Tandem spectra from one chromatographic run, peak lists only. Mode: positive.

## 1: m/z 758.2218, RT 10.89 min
over 30%: 299.0616 359.0285 239.0942 167.0549
10 to 30%: 225.0434 300.0621 415.0355 355.0704 360.0278 429.0865

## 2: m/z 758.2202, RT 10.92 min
over 30%: 299.0617 359.0284 239.0955 167.0549
10 to 30%: 415.0360 355.0709 225.0432 300.0625 360.0294 429.0891

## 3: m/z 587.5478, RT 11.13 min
over 30%: 587.5449
up to 10%: 475.9906 249.0164 278.0244 261.0553 268.9991

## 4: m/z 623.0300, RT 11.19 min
over 30%: 540.0054 623.0293
10 to 30%: 393.9706 477.9879 558.0125 455.9824 331.9589 415.9695 541.0158 621.4265

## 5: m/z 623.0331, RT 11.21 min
over 30%: 540.0050 623.0343
10 to 30%: 477.9884 558.0146 475.9882 331.9528 393.9708 541.0131 455.9881 413.9728

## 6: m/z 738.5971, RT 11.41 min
over 30%: 670.6101 671.6161
10 to 30%: 672.6245
up to 10%: 735.4583 174.0152 559.5352 735.5203

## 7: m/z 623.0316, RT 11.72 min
over 30%: 540.0073 623.0297 477.9864 558.0150
10 to 30%: 331.9527 393.9693 415.9712 475.9934 391.9792 455.9897

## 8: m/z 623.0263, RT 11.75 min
over 30%: 540.0081 623.0347 477.9955 621.4180
10 to 30%: 455.9887 558.0138 415.9652 393.9683 475.9887 351.9569

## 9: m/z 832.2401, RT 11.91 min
over 30%: 355.0705 299.0617 239.0940 359.0287 167.0558 356.0714
10 to 30%: 300.0616 225.0422 415.0379 357.0638

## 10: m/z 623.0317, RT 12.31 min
over 30%: 540.0049 623.0330 477.9918
10 to 30%: 558.0154 475.9911 393.9700 455.9866 413.9767 541.0075 415.9728

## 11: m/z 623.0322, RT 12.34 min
over 30%: 623.0316 540.0068 477.9893 558.0169
10 to 30%: 475.9920 455.9865 393.9710 415.9715 413.9770 541.0099

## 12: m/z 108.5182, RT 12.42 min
over 30%: 99.9477 96.0116

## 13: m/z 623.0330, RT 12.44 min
over 30%: 623.0313 540.0052 477.9890 558.0168
10 to 30%: 475.9932 393.9697 455.9883 413.9775 415.9730 541.0072

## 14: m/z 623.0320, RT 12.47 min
over 30%: 623.0331 540.0072 477.9897 558.0171
10 to 30%: 475.9931 393.9700 455.9872 331.9538 415.9723 413.9768

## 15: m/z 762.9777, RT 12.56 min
over 30%: 695.9769 677.9617 739.9672 721.9514 602.0298
10 to 30%: 740.9697 696.9756 539.9988 678.9536 485.8984

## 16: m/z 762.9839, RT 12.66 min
over 30%: 695.9713 677.9581 739.9645 602.0220 721.9598
10 to 30%: 539.9985 622.0296 678.9820 705.9808 520.0050

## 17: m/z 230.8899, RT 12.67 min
over 30%: 124.0890 210.9241 192.9101 204.9443 131.9733 228.9318 185.9304 191.9450 227.9643 184.9290

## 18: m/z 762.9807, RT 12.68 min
over 30%: 695.9777 677.9630 739.9678 721.9571 602.0242
10 to 30%: 540.0061 622.0289 477.9858 678.9682 603.0354

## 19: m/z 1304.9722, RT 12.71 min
over 30%: 701.9629 703.9624
10 to 30%: 1304.9753 622.0358 704.9695
up to 10%: 702.9634 683.9641 706.0018 684.9421 713.9491

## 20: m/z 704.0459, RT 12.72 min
over 30%: 644.0108
10 to 30%: 622.0308 645.0128 602.0212
up to 10%: 685.9831 532.0668 468.4648 489.9251 591.6450 613.6161

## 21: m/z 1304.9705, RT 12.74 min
over 30%: 701.9600 703.9600
10 to 30%: 622.0312 1304.9856 702.9752
up to 10%: 711.9547 683.9658 705.9818 623.0360 350.9200

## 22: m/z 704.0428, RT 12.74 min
over 30%: 644.0129
10 to 30%: 602.0184 622.0389 645.0190 623.0376
up to 10%: 603.0300 685.9565 456.9978 539.2186 214.9154

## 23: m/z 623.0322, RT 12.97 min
over 30%: 623.0312 540.0054 477.9891 558.0164
10 to 30%: 475.9930 393.9693 455.9872 541.0085 415.9726 413.9745

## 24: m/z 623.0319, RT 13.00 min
over 30%: 623.0319 540.0067 477.9897 558.0179
10 to 30%: 475.9938 393.9708 455.9886 415.9720 413.9771
up to 10%: 541.0095

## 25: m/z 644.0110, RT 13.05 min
over 30%: 644.0086 602.0218
up to 10%: 639.9714 623.0350 622.0376 279.8448 542.0026 363.0549 293.9650 516.7659

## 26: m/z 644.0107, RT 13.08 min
over 30%: 644.0097
10 to 30%: 602.0276 540.0109
up to 10%: 562.0079 518.0215 622.0382 354.4289 603.0413 227.9658 274.9221

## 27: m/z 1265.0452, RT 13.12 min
over 30%: 644.0116
10 to 30%: 645.0090 622.0272
up to 10%: 643.9440 638.7170 645.8913

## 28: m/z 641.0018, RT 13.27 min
over 30%: 602.0206
10 to 30%: 603.0220 622.0300 582.0267
up to 10%: 522.7744 540.0015 640.9951

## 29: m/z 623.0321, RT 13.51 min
over 30%: 623.0311 540.0061 477.9883
10 to 30%: 558.0169 475.9933 393.9697 455.9872 415.9728 413.9771 541.0098

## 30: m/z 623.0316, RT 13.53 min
over 30%: 540.0062 623.0328 477.9878 558.0163
10 to 30%: 393.9709 475.9951 455.9876 413.9758 331.9534 541.0082

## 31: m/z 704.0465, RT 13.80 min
over 30%: 644.0092
10 to 30%: 602.0230 645.0241
up to 10%: 603.0305 646.0291 602.8535 118.0079 394.9574

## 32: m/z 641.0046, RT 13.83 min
over 30%: 602.0305
10 to 30%: 603.0322 641.0070 582.0220 446.8647 622.0383

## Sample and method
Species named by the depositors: Chordata
Acquired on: maXis
Material: feces (bile acid extract)
Extract: methanol (100%)
Method: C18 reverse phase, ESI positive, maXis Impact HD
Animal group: birds
Health: no disease reported
Study: TEST Bile Acids
MassIVE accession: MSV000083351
